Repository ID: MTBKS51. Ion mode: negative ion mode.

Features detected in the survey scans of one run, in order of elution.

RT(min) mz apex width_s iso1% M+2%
16.95 1075.784 2.3e1 8 - -
16.96 928.719 2.3e1 5 - -
16.96 1121.787 2.3e1 4 - -
16.96 293.181 2.1e1 4 - -
16.96 773.588 1.9e1 4 - -
16.97 846.620 3.0e1 5 - -
16.97 1439.046 2.4e1 5 - -
16.97 1151.831 2.0e1 5 - -
16.98 1036.758 5.6e1 7 - -
16.98 979.696 4.9e1 5 - -
16.98 686.486 2.8e1 3 - -
16.98 1038.738 2.8e1 9 - -
16.98 751.563 2.2e1 3 - -
16.98 1029.750 1.3e1 4 - -
16.99 925.234 2.2e1 10 - -
16.99 963.684 2.2e1 6 - -
16.99 934.682 2.0e1 5 - -
17.00 727.493 3.4e1 3 - -
17.00 890.691 3.1e1 3 - -
17.00 1120.819 2.5e1 3 - -
17.00 578.452 2.5e1 4 - -
17.01 527.431 4.7e1 3 - -
17.01 1021.739 4.1e1 5 - -
17.01 672.507 3.6e1 4 - -
17.01 723.548 2.4e1 5 - -
17.01 325.188 2.3e1 5 - -
17.01 1067.796 2.2e1 5 - -
17.01 201.852 2.0e1 4 - -
17.01 137.891 1.8e1 9 - -
17.01 135.893 4.2e1 5 - -
17.01 406.269 3.4e1 5 - -
17.01 777.601 2.1e1 9 - -
17.01 1094.787 1.9e1 4 - -
17.02 482.334 3.8e1 5 - -
17.02 759.615 3.3e1 3 - -
17.02 1147.812 2.8e1 9 - -
17.02 965.647 2.0e1 5 - -
17.02 492.108 1.6e1 5 - -
17.03 1050.791 6.1e1 7 - -
17.03 795.592 4.6e1 10 - -
17.03 921.678 3.3e1 6 - -
17.03 1111.792 2.7e1 4 - -
17.03 863.643 2.5e1 6 - -
17.03 1443.062 1.5e1 5 - -
17.04 897.669 5.8e1 7 - -
17.04 815.615 4.3e1 4 - -
17.04 1005.701 3.9e1 5 - -
17.04 1133.807 3.8e1 6 - -
17.04 1009.736 3.6e1 5 54 -
17.04 980.741 3.1e1 5 - -
17.04 994.722 2.9e1 7 - -
17.04 1151.848 2.0e1 4 - -
17.05 117.924 5.7e1 54 - -
17.05 719.509 5.4e1 4 - -
17.05 940.723 4.4e1 3 - -
17.05 895.674 3.8e1 6 - -
17.05 796.614 3.1e1 4 - -
17.05 592.195 3.0e1 4 - -
17.05 642.454 2.7e1 4 - -
17.05 723.577 2.0e1 4 - -
17.05 1096.795 1.9e1 3 - -
17.06 939.698 6.0e1 5 - -
17.06 1066.775 5.1e1 10 - -
17.06 797.586 4.9e1 6 - -
17.06 199.848 4.9e1 5 - -
17.06 847.622 4.1e1 5 - -
17.06 1080.801 3.9e1 10 - -
17.06 132.900 3.4e1 9 - -
17.06 1149.820 3.1e1 6 - -
17.06 164.835 2.9e1 9 - -
17.06 1062.757 1.8e1 3 - -
17.06 499.372 1.4e1 5 - -
17.06 898.668 4.3e1 6 - -
17.06 926.679 3.7e1 8 - -
17.06 890.666 3.1e1 4 - -
17.06 702.521 2.7e1 3 - -
17.06 712.514 2.2e1 12 - -
17.07 453.419 4.6e1 4 - -
17.07 234.821 2.8e1 5 - -
17.07 1101.779 2.0e1 4 - -
17.08 957.710 3.8e1 15 - -
17.08 395.258 2.2e1 10 - -
17.09 1022.719 2.8e1 3 - -
17.09 1118.777 1.8e1 7 - -
17.09 132.904 1.7e1 4 - -
17.10 928.680 2.8e1 8 - -
17.10 793.633 2.6e1 5 - -
17.10 963.743 2.4e1 5 - -
17.10 1099.756 2.4e1 7 - -
17.10 882.635 1.7e1 4 - -
17.11 818.586 2.6e1 3 - -
17.11 872.675 2.4e1 5 - -
17.11 1003.702 2.3e1 5 - -
17.11 763.594 2.2e1 3 - -
17.12 349.231 3.4e1 5 - -
17.12 293.174 2.7e1 3 - -
17.12 135.891 5.1e1 4 - -
17.12 1008.726 2.4e1 5 - -
17.12 236.819 1.4e1 4 - -
17.13 994.732 4.3e1 4 - -
